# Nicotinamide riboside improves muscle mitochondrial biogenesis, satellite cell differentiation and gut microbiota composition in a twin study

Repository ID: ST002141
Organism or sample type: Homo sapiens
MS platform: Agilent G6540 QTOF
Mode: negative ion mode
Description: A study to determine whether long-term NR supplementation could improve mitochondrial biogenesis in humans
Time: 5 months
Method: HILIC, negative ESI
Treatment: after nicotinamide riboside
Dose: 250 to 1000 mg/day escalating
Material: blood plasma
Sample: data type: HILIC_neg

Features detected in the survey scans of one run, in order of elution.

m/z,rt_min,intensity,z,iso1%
669.004,5.24,9.8e2,-,-
482.998,5.24,9.6e2,-,-
602.998,5.24,9.3e2,-,-
499.005,5.24,9.0e2,-,-
564.999,5.24,9.0e2,-,-
687.001,5.24,8.6e2,-,-
339.000,5.24,8.6e2,-,-
485.002,5.24,8.5e2,-,-
673.000,5.24,8.2e2,-,-
490.998,5.25,1.2e3,-,-
522.995,5.25,1.2e3,-,-
587.002,5.25,1.1e3,-,-
291.005,5.25,8.7e2,-,-
629.003,5.25,8.6e2,-,-
168.990,5.25,8.2e2,-,-
778.999,5.25,8.2e2,-,-
334.993,5.26,1.2e3,-,-
683.002,5.26,1.0e3,-,-
366.995,5.26,9.6e2,-,-
449.003,5.26,8.2e2,-,-
577.007,5.26,8.0e2,-,-
470.997,5.27,1.2e3,-,-
180.988,5.27,1.1e3,-,-
400.996,5.27,1.0e3,-,-
426.987,5.27,1.0e3,-,-
394.988,5.27,1.0e3,-,-
384.995,5.27,1.0e3,-,-
228.991,5.27,9.0e2,-,-
289.003,5.27,8.6e2,-,-
412.990,5.27,8.1e2,-,-
362.991,5.28,1.0e3,-,-
262.992,5.28,1.0e3,-,-
342.993,5.28,9.9e2,-,-
502.997,5.28,9.1e2,-,-
631.000,5.28,9.0e2,-,-
224.998,5.28,9.0e2,-,-
478.996,5.28,9.0e2,-,-
480.993,5.28,8.9e2,-,-
644.994,5.28,8.6e2,-,-
637.005,5.28,8.5e2,-,-
619.000,5.28,8.3e2,-,-
438.995,5.29,1.2e3,-,-
432.996,5.29,1.2e3,-,-
242.988,5.29,1.0e3,-,-
464.996,5.29,9.3e2,-,-
192.990,5.29,9.0e2,-,-
396.990,5.29,8.6e2,-,-
208.984,5.29,8.4e2,-,-
681.007,5.29,8.3e2,-,-
488.988,5.29,8.2e2,-,-
578.996,5.29,8.2e2,-,-
406.994,5.30,1.1e3,-,-
382.996,5.30,1.0e3,-,-
514.998,5.30,1.0e3,-,-
280.986,5.30,1.0e3,-,-
423.000,5.30,1.0e3,-,-
343.046,5.30,1.0e3,-,-
599.005,5.30,9.3e2,-,-
290.999,5.30,8.6e2,-,-
612.999,5.30,8.5e2,-,-
352.997,5.30,8.1e2,-,-
258.997,5.31,1.2e3,-,-
306.999,5.31,1.1e3,-,-
105.019,5.31,1.1e3,-,-
312.990,5.31,1.0e3,-,-
550.995,5.31,9.4e2,-,-
176.998,5.31,9.3e2,-,-
605.001,5.31,8.8e2,-,-
149.045,5.31,8.8e2,-,-
542.994,5.31,8.6e2,-,-
711.002,5.31,8.3e2,-,-
392.995,5.31,8.1e2,-,-
624.996,5.31,8.1e2,-,-
601.002,5.31,8.1e2,-,-
623.000,5.32,1.0e3,-,-
518.999,5.32,1.0e3,-,-
466.998,5.32,9.7e2,-,-
490.992,5.32,9.7e2,-,-
530.991,5.32,9.4e2,-,-
416.996,5.32,9.2e2,-,-
647.006,5.32,8.7e2,-,-
549.004,5.34,1.2e3,-,-
468.996,5.34,1.1e3,-,-
418.994,5.34,1.0e3,-,-
486.999,5.34,1.0e3,-,-
240.990,5.34,1.0e3,-,-
430.994,5.34,9.9e2,-,-
494.989,5.34,9.7e2,-,-
354.989,5.34,8.9e2,-,-
384.936,5.34,8.9e2,-,-
462.994,5.34,8.7e2,-,-
242.052,5.34,8.4e2,-,-
827.008,5.34,8.2e2,-,-
564.996,5.35,9.8e2,-,-
597.001,5.35,8.4e2,-,-
562.999,5.35,8.3e2,-,-
324.993,5.36,1.1e3,-,-
540.994,5.36,1.1e3,-,-
330.984,5.36,9.2e2,-,-
721.002,5.36,8.5e2,-,-
